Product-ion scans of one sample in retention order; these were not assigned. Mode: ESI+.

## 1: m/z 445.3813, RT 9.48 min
++++ (> 70 %): m/z 165.0961
++ (10–30 %): m/z 69.0721	427.3703	445.3825
+ (≤ 10 %): m/z 55.0561	57.0718	67.0564	71.0877	81.0724	83.0881	95.0886	97.1042	109.1046	121.1049	137.1006	149.1007	163.1164	177.0963	191.1126	203.1129	205.1281	219.1443

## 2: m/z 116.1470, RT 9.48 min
++++ (> 70 %): m/z 116.1470
+++ (30–70 %): m/z 74.0987	98.0994
+ (≤ 10 %): m/z 55.0561	56.0514	57.0718	58.0672	60.0464	70.0672	71.0877	72.0829	79.0566	81.0724	98.0744

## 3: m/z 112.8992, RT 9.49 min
++++ (> 70 %): m/z 96.0837
+++ (30–70 %): m/z 70.0673	112.8991
++ (10–30 %): m/z 69.0469	83.0629
+ (≤ 10 %): m/z 56.0515	71.0627	82.0678	95.0631	109.1043

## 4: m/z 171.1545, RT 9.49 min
++++ (> 70 %): m/z 72.0466	89.0737	171.1543
+++ (30–70 %): m/z 100.1151
++ (10–30 %): m/z 55.0561	83.0881
+ (≤ 10 %): m/z 72.0830	75.0963

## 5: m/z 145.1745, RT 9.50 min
++++ (> 70 %): m/z 121.9699
+++ (30–70 %): m/z 62.9311
++ (10–30 %): m/z 100.1151
+ (≤ 10 %): m/z 72.0829	103.9586

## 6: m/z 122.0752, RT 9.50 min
++++ (> 70 %): m/z 122.0752
+++ (30–70 %): m/z 81.0472
++ (10–30 %): m/z 54.0357
+ (≤ 10 %): m/z 56.0514	57.0358	95.0631	104.0739	105.0728

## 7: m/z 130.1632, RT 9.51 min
++++ (> 70 %): m/z 130.1630
+++ (30–70 %): m/z 88.1147
++ (10–30 %): m/z 57.0718	74.0987
+ (≤ 10 %): m/z 70.0673	78.0011	86.0990	87.0067	113.9675

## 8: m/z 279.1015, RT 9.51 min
++++ (> 70 %): m/z 279.1011
+++ (30–70 %): m/z 201.0527	219.0636
++ (10–30 %): m/z 149.0285
+ (≤ 10 %): m/z 93.1098	105.1223	108.0476	117.0730	118.9999	124.0908	173.0570	204.0500	263.0094

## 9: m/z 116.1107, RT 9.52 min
++++ (> 70 %): m/z 74.0987	98.0994
+++ (30–70 %): m/z 116.1106
++ (10–30 %): m/z 70.0673	81.0723
+ (≤ 10 %): m/z 55.0561	56.0515	57.0718	58.0672	60.0464	71.0877	72.0828	79.0566

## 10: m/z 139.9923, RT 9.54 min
++++ (> 70 %): m/z 58.0671
+++ (30–70 %): m/z 83.0630
++ (10–30 %): m/z 55.0311	69.0720	70.0673	98.0742	116.9756
+ (≤ 10 %): m/z 63.0415	72.0830	76.9585	97.0787	98.0868	122.0745	123.0953

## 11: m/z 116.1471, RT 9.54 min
++++ (> 70 %): m/z 116.1470
+++ (30–70 %): m/z 74.0987	98.0995
+ (≤ 10 %): m/z 55.0562	56.0513	57.0719	60.0464	70.0673	71.0878	72.0830	79.0565	81.0723	99.1031	100.1152

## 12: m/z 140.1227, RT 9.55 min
++++ (> 70 %): m/z 58.0671
+++ (30–70 %): m/z 83.0628
++ (10–30 %): m/z 55.0310	69.0721	70.0673	98.0742	116.9754
+ (≤ 10 %): m/z 57.9368	71.0788	72.0828	74.9793	97.0791	123.0955	140.1220

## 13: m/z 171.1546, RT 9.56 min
++++ (> 70 %): m/z 72.0466	89.0737	171.1544
+++ (30–70 %): m/z 100.1151
++ (10–30 %): m/z 55.0562	83.0880
+ (≤ 10 %): m/z 72.0831	79.0371	141.1160	167.1550

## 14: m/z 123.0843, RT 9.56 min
++++ (> 70 %): m/z 123.0841
+++ (30–70 %): m/z 82.0550
+ (≤ 10 %): m/z 67.0565	83.0628	95.0875	96.0708	108.0596

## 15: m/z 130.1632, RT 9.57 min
++++ (> 70 %): m/z 130.1630
+++ (30–70 %): m/z 88.1147
++ (10–30 %): m/z 57.0719	74.0987
+ (≤ 10 %): m/z 70.0673	86.0986	87.0066

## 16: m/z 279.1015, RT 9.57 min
++++ (> 70 %): m/z 279.1014
+++ (30–70 %): m/z 219.0634
++ (10–30 %): m/z 149.0282	201.0525	204.0501
+ (≤ 10 %): m/z 92.0523	105.0727	108.0478	124.0906	156.0153

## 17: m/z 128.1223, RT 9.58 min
++++ (> 70 %): m/z 111.0951
+++ (30–70 %): m/z 70.0673	85.0786
++ (10–30 %): m/z 128.1221
+ (≤ 10 %): m/z 59.0623	60.0463	72.0831	83.0630	86.0625	100.0786

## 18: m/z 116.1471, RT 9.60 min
++++ (> 70 %): m/z 116.1470
+++ (30–70 %): m/z 74.0987	98.0995
+ (≤ 10 %): m/z 55.0562	56.0514	57.0718	58.0672	70.0673	71.0514	71.0876	72.0831	79.0568	81.0723	100.1149

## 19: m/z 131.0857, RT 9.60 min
++++ (> 70 %): m/z 85.0787
+++ (30–70 %): m/z 88.0067
++ (10–30 %): m/z 74.0987	86.0991	87.0069	88.1148	89.1181
+ (≤ 10 %): m/z 57.0719	75.1025	84.9922

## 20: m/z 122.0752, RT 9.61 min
++++ (> 70 %): m/z 122.0751
+++ (30–70 %): m/z 81.0472
++ (10–30 %): m/z 54.0358
+ (≤ 10 %): m/z 56.0514	61.0390	68.0516	82.0550	95.0635	98.1036	104.0736	105.0479	105.0734

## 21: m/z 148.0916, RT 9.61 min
++++ (> 70 %): m/z 107.0638	148.0914
++ (10–30 %): m/z 66.0359	67.0312	105.0731	108.0715	123.9682
+ (≤ 10 %): m/z 56.9756	124.9717	125.0750

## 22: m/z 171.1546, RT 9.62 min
++++ (> 70 %): m/z 72.0466	89.0737	171.1544
+++ (30–70 %): m/z 100.1152
++ (10–30 %): m/z 55.0562	83.0880
+ (≤ 10 %): m/z 54.0807	60.0575	72.0830	111.0949	113.1107

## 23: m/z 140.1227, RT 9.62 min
++++ (> 70 %): m/z 58.0671
+++ (30–70 %): m/z 83.0629
++ (10–30 %): m/z 55.0311	69.0720	70.0673	98.0744	116.9755	122.0747	140.1223
+ (≤ 10 %): m/z 72.0829	85.8782	98.0869	99.0580	119.0594	123.0954	123.8673	130.8546

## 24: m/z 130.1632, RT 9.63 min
++++ (> 70 %): m/z 130.1630
+++ (30–70 %): m/z 88.1148
++ (10–30 %): m/z 74.0987
+ (≤ 10 %): m/z 57.0718	59.0625	70.0674	72.0829	74.8987	78.0010	84.0835	85.0788	86.0992	87.0068

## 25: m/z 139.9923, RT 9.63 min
++++ (> 70 %): m/z 58.0671
+++ (30–70 %): m/z 83.0630	98.0743
++ (10–30 %): m/z 69.0721	70.0674	122.0750	123.0954
+ (≤ 10 %): m/z 55.0311	58.0307	63.0078	72.0828	81.0474	96.0837	97.0787	99.0585	116.9754	127.9492

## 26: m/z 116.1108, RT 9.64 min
++++ (> 70 %): m/z 74.0987	98.0995
+++ (30–70 %): m/z 116.1106
++ (10–30 %): m/z 70.0673
+ (≤ 10 %): m/z 55.0561	56.0515	57.0718	60.0466	71.0877	72.0829	79.0564	81.0723

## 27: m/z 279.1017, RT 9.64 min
++++ (> 70 %): m/z 279.1016
+++ (30–70 %): m/z 201.0528	219.0629
++ (10–30 %): m/z 124.0907	149.0278
+ (≤ 10 %): m/z 55.9558	58.9742	70.9993	91.0569	98.9524	108.0475	111.9084	133.1745	156.0156	158.0819	204.0501	273.7957

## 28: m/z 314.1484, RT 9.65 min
++++ (> 70 %): m/z 268.1048
++ (10–30 %): m/z 184.1178	212.1133
+ (≤ 10 %): m/z 55.0008	90.0002	145.9539	209.9075	222.0019	268.0752	280.3527	286.1156	296.9579

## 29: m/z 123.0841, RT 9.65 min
++++ (> 70 %): m/z 123.0842
++ (10–30 %): m/z 82.0551
+ (≤ 10 %): m/z 60.9893

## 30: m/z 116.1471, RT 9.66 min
++++ (> 70 %): m/z 116.1469
+++ (30–70 %): m/z 74.0987	98.0994
+ (≤ 10 %): m/z 55.0562	56.0514	60.0464	70.0673	71.0877	72.0829	81.0723

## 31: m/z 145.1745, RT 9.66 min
++++ (> 70 %): m/z 121.9699
+++ (30–70 %): m/z 62.9311
++ (10–30 %): m/z 100.1151
+ (≤ 10 %): m/z 103.9586	122.9737

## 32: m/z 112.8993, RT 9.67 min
++++ (> 70 %): m/z 96.0837
+++ (30–70 %): m/z 70.0674	83.0629
++ (10–30 %): m/z 54.0357	56.0514	69.0469	71.0625	72.0830	85.0786	95.0632	112.8992
+ (≤ 10 %): m/z 58.0671	59.0624	68.0517	71.0707	72.0468	79.0564	82.0677

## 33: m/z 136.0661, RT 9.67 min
++++ (> 70 %): m/z 136.0660
+++ (30–70 %): m/z 91.0571
+ (≤ 10 %): m/z 94.0682	119.0388

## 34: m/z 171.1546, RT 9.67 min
++++ (> 70 %): m/z 72.0466	89.0736	171.1543
+++ (30–70 %): m/z 100.1152
++ (10–30 %): m/z 55.0561	83.0881
+ (≤ 10 %): m/z 72.0830

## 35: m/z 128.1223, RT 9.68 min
++++ (> 70 %): m/z 70.0674	111.0952
+++ (30–70 %): m/z 85.0785
++ (10–30 %): m/z 86.0628	128.1221
+ (≤ 10 %): m/z 59.0624	100.0788

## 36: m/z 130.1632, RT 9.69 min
++++ (> 70 %): m/z 130.1631
+++ (30–70 %): m/z 88.1148
++ (10–30 %): m/z 74.0987
+ (≤ 10 %): m/z 57.0718	70.0674	76.1051	86.0990	87.0067	95.9561

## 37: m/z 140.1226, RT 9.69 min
++++ (> 70 %): m/z 58.0671	98.0743
+++ (30–70 %): m/z 122.0750
++ (10–30 %): m/z 55.0309	58.0307	69.0721	70.0672	83.0630	99.0583	116.9756	123.0952	140.1225
+ (≤ 10 %): m/z 56.0513	72.0222	97.0790	131.9017	136.9799

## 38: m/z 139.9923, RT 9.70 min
++++ (> 70 %): m/z 58.0671
+++ (30–70 %): m/z 83.0629	98.0743
++ (10–30 %): m/z 55.0310	70.0673	122.0749	123.0956
+ (≤ 10 %): m/z 55.0334	56.0513	58.0307	69.0722	69.9708	71.0628	72.0830	81.0474	82.0676	95.0629	96.0835	97.0788	116.9755

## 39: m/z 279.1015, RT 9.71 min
++++ (> 70 %): m/z 279.1009
+++ (30–70 %): m/z 219.0637
++ (10–30 %): m/z 149.0280	201.0530	204.0499
+ (≤ 10 %): m/z 58.9961	108.0476	124.0914	156.0164	173.0565	204.0966

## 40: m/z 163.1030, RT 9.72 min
++++ (> 70 %): m/z 54.0358	81.0472	122.0751
+++ (30–70 %): m/z 82.0550	123.0830	163.1026
++ (10–30 %): m/z 136.0911
+ (≤ 10 %): m/z 88.1185	95.0634	105.9424	140.0859	141.8134

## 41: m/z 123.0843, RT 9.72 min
++++ (> 70 %): m/z 123.0842
+++ (30–70 %): m/z 82.0551
+ (≤ 10 %): m/z 56.9376	59.9110	81.0470	83.0628	94.0176	96.0711	115.9367

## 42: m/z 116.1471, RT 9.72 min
++++ (> 70 %): m/z 116.1470
+++ (30–70 %): m/z 74.0987	98.0995
+ (≤ 10 %): m/z 55.0562	56.0515	57.0718	60.0464	70.0673	71.0878	72.0830	79.0566	81.0723

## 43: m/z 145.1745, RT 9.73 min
++++ (> 70 %): m/z 121.9699
+++ (30–70 %): m/z 62.9311
++ (10–30 %): m/z 100.1151
+ (≤ 10 %): m/z 103.9587	122.9735

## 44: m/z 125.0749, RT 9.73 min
++++ (> 70 %): m/z 125.0748
++ (10–30 %): m/z 83.0630	97.0788
+ (≤ 10 %): m/z 56.0515	82.0675	84.0469	108.0842

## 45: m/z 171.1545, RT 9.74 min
++++ (> 70 %): m/z 72.0466	89.0737	171.1544
+++ (30–70 %): m/z 100.1152
++ (10–30 %): m/z 55.0562	83.0882
+ (≤ 10 %): m/z 60.9652	83.0769

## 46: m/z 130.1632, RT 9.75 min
++++ (> 70 %): m/z 130.1631
+++ (30–70 %): m/z 88.1148
++ (10–30 %): m/z 57.0718	74.0986
+ (≤ 10 %): m/z 59.0622	72.0831	86.0989	87.0068

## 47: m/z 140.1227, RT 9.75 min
++++ (> 70 %): m/z 98.0743
+++ (30–70 %): m/z 122.0750
++ (10–30 %): m/z 58.0308	58.0672	83.0629	99.0584	140.1223
+ (≤ 10 %): m/z 56.0514	68.0516	70.0673	71.0625	72.0466	72.0830	81.0470	82.0675	95.0633	97.0791	99.0946	108.0714	111.0951	116.9754	123.0953

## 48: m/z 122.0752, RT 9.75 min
++++ (> 70 %): m/z 122.0750
+++ (30–70 %): m/z 81.0474
++ (10–30 %): m/z 54.0357	56.0514	104.0738
+ (≤ 10 %): m/z 78.9165	95.0632

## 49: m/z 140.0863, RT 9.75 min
++++ (> 70 %): m/z 58.0671
++ (10–30 %): m/z 69.0722	70.0673	83.0629	116.9753
+ (≤ 10 %): m/z 55.0311	57.9368	72.0828	81.0473	97.0785	123.0950

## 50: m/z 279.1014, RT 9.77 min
++++ (> 70 %): m/z 279.1016
+++ (30–70 %): m/z 219.0639
++ (10–30 %): m/z 149.0280	201.0528
+ (≤ 10 %): m/z 91.0569	108.0483	119.9540	124.0910	135.0436	204.0502	276.1216

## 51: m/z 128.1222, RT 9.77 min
++++ (> 70 %): m/z 111.0951
+++ (30–70 %): m/z 70.0673	85.0786
++ (10–30 %): m/z 128.1222
+ (≤ 10 %): m/z 58.0672	59.0625	86.0626

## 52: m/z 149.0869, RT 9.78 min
++++ (> 70 %): m/z 67.0312
++ (10–30 %): m/z 108.0716	122.0749	149.0869
+ (≤ 10 %): m/z 64.9949	69.9516	109.0792	120.9305

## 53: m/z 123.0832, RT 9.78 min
++++ (> 70 %): m/z 123.0842
++ (10–30 %): m/z 82.0551
+ (≤ 10 %): m/z 81.0471

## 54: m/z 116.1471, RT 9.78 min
++++ (> 70 %): m/z 116.1470
+++ (30–70 %): m/z 74.0987	98.0995
+ (≤ 10 %): m/z 55.0562	56.0515	57.0719	58.0671	70.0673	71.0877	72.0829	79.0566	81.0723

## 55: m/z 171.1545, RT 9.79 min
++++ (> 70 %): m/z 72.0466	89.0737	171.1543
+++ (30–70 %): m/z 100.1151
++ (10–30 %): m/z 55.0561	83.0880
+ (≤ 10 %): m/z 80.0859	158.8345

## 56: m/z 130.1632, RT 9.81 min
++++ (> 70 %): m/z 130.1631
+++ (30–70 %): m/z 88.1147
++ (10–30 %): m/z 57.0719
+ (≤ 10 %): m/z 67.9318	72.0831	74.0987	86.0990

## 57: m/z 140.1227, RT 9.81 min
++++ (> 70 %): m/z 58.0672
+++ (30–70 %): m/z 83.0628	98.0741
++ (10–30 %): m/z 55.0310	69.0721	70.0673	116.9754	122.0752	123.0954	140.1225
+ (≤ 10 %): m/z 72.0829	97.0788

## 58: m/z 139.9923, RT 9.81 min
++++ (> 70 %): m/z 58.0672
+++ (30–70 %): m/z 83.0629	98.0744
++ (10–30 %): m/z 69.0720	70.0672	116.9752	122.0748	123.0954
+ (≤ 10 %): m/z 55.0310	56.0512	58.0308	72.0830	75.9686	84.8676	96.0834	97.0792	99.0582	99.0773

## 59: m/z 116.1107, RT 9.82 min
++++ (> 70 %): m/z 74.0987	98.0995
+++ (30–70 %): m/z 116.1106
++ (10–30 %): m/z 70.0674	81.0723
+ (≤ 10 %): m/z 55.0561	56.0514	57.0718	71.0878	72.0830	79.0566

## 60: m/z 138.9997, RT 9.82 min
++++ (> 70 %): m/z 98.0744
+++ (30–70 %): m/z 81.0473	122.0752
++ (10–30 %): m/z 54.0358	56.0514	56.9442	57.0467	95.0635	98.0995	113.9670
+ (≤ 10 %): m/z 51.9427	70.0675	71.0962	72.0831	78.9346	80.0388	97.0791

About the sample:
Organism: Mus musculus
Instrument: Q Exactive
Study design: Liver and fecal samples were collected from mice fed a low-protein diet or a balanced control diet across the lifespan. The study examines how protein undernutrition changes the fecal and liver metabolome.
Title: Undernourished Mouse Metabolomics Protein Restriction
